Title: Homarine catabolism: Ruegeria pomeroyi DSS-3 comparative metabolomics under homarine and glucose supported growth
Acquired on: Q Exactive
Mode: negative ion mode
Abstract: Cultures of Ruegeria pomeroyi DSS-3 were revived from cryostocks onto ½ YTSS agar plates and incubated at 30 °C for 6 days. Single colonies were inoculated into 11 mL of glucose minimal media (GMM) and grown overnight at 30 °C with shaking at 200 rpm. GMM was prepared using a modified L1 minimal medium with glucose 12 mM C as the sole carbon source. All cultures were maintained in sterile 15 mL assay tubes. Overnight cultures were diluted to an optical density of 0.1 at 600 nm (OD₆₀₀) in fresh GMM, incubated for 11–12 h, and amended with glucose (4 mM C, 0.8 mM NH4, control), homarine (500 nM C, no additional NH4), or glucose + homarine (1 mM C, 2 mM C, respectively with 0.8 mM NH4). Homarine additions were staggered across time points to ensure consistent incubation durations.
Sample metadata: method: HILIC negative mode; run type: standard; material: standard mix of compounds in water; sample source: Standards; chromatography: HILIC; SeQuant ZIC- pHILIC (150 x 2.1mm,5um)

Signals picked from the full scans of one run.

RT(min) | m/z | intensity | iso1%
7.44 | 325.184 | 4.1e4 | -
7.44 | 120.019 | 4.0e4 | -
7.44 | 110.024 | 3.9e4 | -
7.44 | 100.003 | 3.8e4 | -
7.45 | 150.039 | 5.2e4 | -
7.48 | 104.034 | 5.5e4 | -
7.48 | 206.046 | 3.7e4 | -
7.50 | 84.044 | 6.3e4 | -
7.52 | 322.009 | 4.8e4 | -
7.55 | 150.030 | 4.2e4 | -
7.56 | 116.034 | 1.9e5 | -
7.56 | 94.003 | 5.8e4 | -
7.56 | 320.011 | 5.5e4 | -
7.58 | 176.989 | 1.2e5 | -
7.58 | 221.154 | 7.0e4 | -
7.58 | 173.957 | 4.8e4 | -
7.58 | 122.966 | 3.7e4 | -
7.59 | 131.035 | 1.5e5 | -
7.59 | 119.060 | 4.5e4 | -
7.59 | 160.062 | 3.7e4 | -
7.61 | 145.051 | 4.0e5 | -
7.61 | 65.013 | 3.7e5 | -
7.61 | 107.024 | 1.6e5 | -
7.61 | 175.062 | 1.2e5 | -
7.61 | 69.008 | 9.9e4 | -
7.61 | 93.008 | 9.0e4 | -
7.61 | 84.019 | 7.4e4 | -
7.61 | 164.046 | 6.0e4 | -
7.61 | 174.078 | 5.2e4 | -
7.61 | 105.935 | 3.6e4 | -
7.63 | 238.990 | 3.9e4 | -
7.63 | 194.939 | 3.8e4 | -
7.64 | 232.083 | 4.3e4 | -
7.66 | 100.984 | 1.1e5 | -
7.67 | 144.975 | 4.6e4 | -
7.69 | 61.017 | 1.0e5 | -
7.72 | 189.077 | 9.4e4 | -
7.72 | 139.050 | 4.2e4 | -
7.74 | 348.091 | 5.1e4 | -
7.74 | 158.118 | 3.7e4 | -
7.75 | 188.092 | 9.2e4 | -
7.75 | 202.108 | 6.7e4 | -
7.75 | 164.034 | 6.1e4 | -
7.75 | 117.091 | 5.2e4 | -
7.77 | 121.051 | 3.5e5 | -
7.77 | 157.051 | 2.4e5 | -
7.77 | 133.051 | 2.4e5 | -
7.77 | 147.067 | 1.8e5 | -
7.77 | 141.055 | 9.7e4 | -
7.77 | 90.009 | 9.5e4 | -
7.77 | 89.013 | 7.1e4 | -
7.77 | 179.057 | 5.5e4 | -
7.77 | 158.046 | 4.8e4 | -
7.77 | 201.077 | 4.6e4 | -
7.77 | 243.100 | 4.6e4 | -
7.77 | 110.024 | 4.2e4 | -
7.77 | 196.062 | 3.8e4 | -
7.77 | 115.029 | 3.6e4 | -
7.79 | 186.078 | 1.9e5 | -
7.79 | 144.056 | 1.2e5 | -
7.79 | 119.060 | 8.8e4 | -
7.79 | 160.051 | 7.2e4 | -
7.79 | 204.088 | 4.7e4 | -
7.80 | 154.946 | 1.7e5 | -
7.80 | 470.189 | 6.3e4 | -
7.82 | 185.045 | 1.5e5 | -
7.82 | 185.082 | 6.3e4 | -
7.82 | 61.004 | 5.4e4 | -
7.82 | 156.056 | 4.6e4 | -
7.83 | 97.065 | 7.8e4 | -
7.83 | 174.954 | 4.2e4 | -
7.83 | 557.136 | 3.6e4 | -
7.83 | 478.161 | 3.5e4 | -
7.85 | 76.011 | 4.7e4 | -
7.86 | 119.024 | 6.5e4 | -
7.86 | 183.067 | 5.8e4 | -
7.86 | 210.078 | 5.6e4 | -
7.88 | 132.019 | 3.8e4 | -
7.90 | 61.016 | 1.0e5 | -
7.90 | 225.089 | 7.7e4 | -
7.90 | 190.073 | 7.6e4 | -
7.90 | 282.982 | 7.3e4 | -
7.90 | 76.987 | 6.3e4 | -
7.90 | 150.030 | 4.9e4 | -
7.90 | 151.050 | 4.1e4 | -
7.90 | 158.046 | 3.8e4 | -
7.91 | 535.154 | 8.8e4 | 35
7.91 | 169.849 | 7.5e4 | -
7.93 | 140.918 | 3.8e5 | -
7.93 | 254.882 | 2.4e5 | -
7.93 | 165.018 | 1.1e5 | -
7.93 | 351.056 | 7.0e4 | -
7.94 | 120.056 | 4.0e5 | -
7.94 | 92.024 | 4.0e5 | -
7.94 | 105.045 | 2.8e5 | -
7.94 | 130.040 | 2.7e5 | -
7.94 | 131.035 | 2.6e5 | -
7.94 | 171.067 | 2.5e5 | -
7.94 | 159.067 | 2.3e5 | -
7.94 | 122.035 | 2.1e5 | -
7.94 | 346.999 | 1.9e5 | -
7.94 | 175.062 | 1.5e5 | -
7.94 | 149.046 | 1.2e5 | -
7.94 | 96.055 | 1.1e5 | -
7.94 | 93.008 | 1.0e5 | -
7.94 | 184.062 | 8.9e4 | -
7.94 | 202.073 | 8.0e4 | -
7.94 | 200.094 | 7.3e4 | -
7.94 | 161.082 | 7.0e4 | -
7.94 | 84.019 | 6.9e4 | -
7.94 | 284.980 | 6.8e4 | -
7.94 | 224.762 | 6.3e4 | -
7.94 | 228.089 | 5.3e4 | -
7.94 | 108.038 | 5.0e4 | -
7.94 | 146.054 | 4.8e4 | -
7.94 | 191.093 | 4.7e4 | -
7.94 | 98.035 | 4.6e4 | -
7.94 | 213.088 | 4.2e4 | -
7.94 | 230.104 | 4.1e4 | -
7.94 | 110.024 | 3.9e4 | -
7.94 | 180.841 | 3.6e4 | -
7.96 | 142.916 | 4.1e5 | -
7.96 | 289.055 | 2.0e5 | -
7.96 | 348.998 | 1.8e5 | -
7.96 | 303.681 | 1.0e5 | -
7.96 | 172.062 | 9.7e4 | -
7.96 | 182.824 | 9.0e4 | -
7.96 | 301.683 | 7.7e4 | -
7.96 | 67.029 | 7.5e4 | -
7.96 | 164.082 | 5.8e4 | -
7.96 | 268.070 | 5.1e4 | -
7.96 | 87.019 | 4.7e4 | -
7.96 | 370.979 | 4.5e4 | -
7.96 | 94.029 | 4.1e4 | -
7.98 | 329.048 | 6.9e4 | -
7.98 | 167.851 | 6.3e4 | -
7.98 | 332.859 | 5.8e4 | -
7.98 | 180.826 | 5.4e4 | -
7.98 | 242.104 | 4.0e4 | -
7.99 | 264.109 | 1.5e5 | -
7.99 | 139.050 | 5.2e4 | -
7.99 | 178.843 | 4.5e4 | -
7.99 | 123.067 | 3.8e4 | -
8.01 | 252.884 | 2.0e5 | -
8.01 | 218.959 | 6.2e4 | -
8.01 | 305.679 | 5.1e4 | -
8.01 | 107.037 | 4.5e4 | -
8.01 | 368.982 | 4.0e4 | -
8.02 | 216.961 | 7.3e4 | -
8.02 | 222.764 | 6.4e4 | -
8.02 | 84.989 | 3.6e4 | -
8.04 | 330.861 | 5.8e4 | -
8.04 | 184.822 | 4.5e4 | -
8.05 | 61.017 | 1.0e5 | -
8.07 | 94.048 | 2.1e5 | -
8.07 | 159.017 | 8.6e4 | -
8.07 | 139.039 | 3.6e4 | -
8.08 | 138.031 | 4.6e4 | -
8.10 | 319.103 | 5.1e4 | -
8.10 | 115.006 | 4.8e4 | -
8.10 | 226.851 | 4.6e4 | -
8.10 | 163.896 | 3.8e4 | -
8.11 | 61.010 | 3.5e4 | -
8.13 | 61.017 | 8.9e4 | -
8.18 | 180.957 | 3.9e4 | -
8.19 | 162.959 | 6.3e4 | -
8.22 | 61.016 | 7.7e4 | -
8.24 | 156.943 | 4.2e4 | -
8.25 | 194.905 | 1.7e5 | -
8.30 | 185.082 | 5.3e4 | -
8.30 | 89.013 | 5.0e4 | -
8.30 | 128.009 | 4.7e4 | -
8.30 | 228.089 | 3.6e4 | -
8.31 | 273.098 | 1.1e5 | -
8.33 | 136.039 | 2.2e5 | -
8.33 | 154.050 | 6.4e4 | -
8.33 | 133.040 | 5.6e4 | -
8.33 | 210.078 | 5.4e4 | -
8.33 | 183.067 | 4.9e4 | -
8.33 | 203.093 | 4.3e4 | -
8.33 | 156.056 | 4.2e4 | -
8.33 | 325.184 | 4.0e4 | -
8.35 | 131.035 | 2.0e5 | -
8.35 | 144.056 | 1.2e5 | -
8.35 | 61.017 | 1.2e5 | -
8.35 | 119.024 | 5.1e4 | -
8.35 | 225.089 | 4.4e4 | -
8.35 | 174.078 | 4.3e4 | -
8.35 | 84.027 | 3.7e4 | -
8.36 | 188.939 | 6.3e4 | -
8.36 | 204.913 | 4.3e4 | -
8.40 | 100.945 | 1.4e5 | -
8.40 | 174.954 | 9.4e4 | -
8.40 | 78.966 | 4.4e4 | -
8.40 | 263.114 | 3.9e4 | -
8.40 | 272.883 | 3.9e4 | -
8.41 | 137.035 | 1.1e5 | -
8.41 | 134.046 | 6.2e4 | -
8.41 | 110.024 | 4.1e4 | -
8.41 | 158.046 | 4.0e4 | -
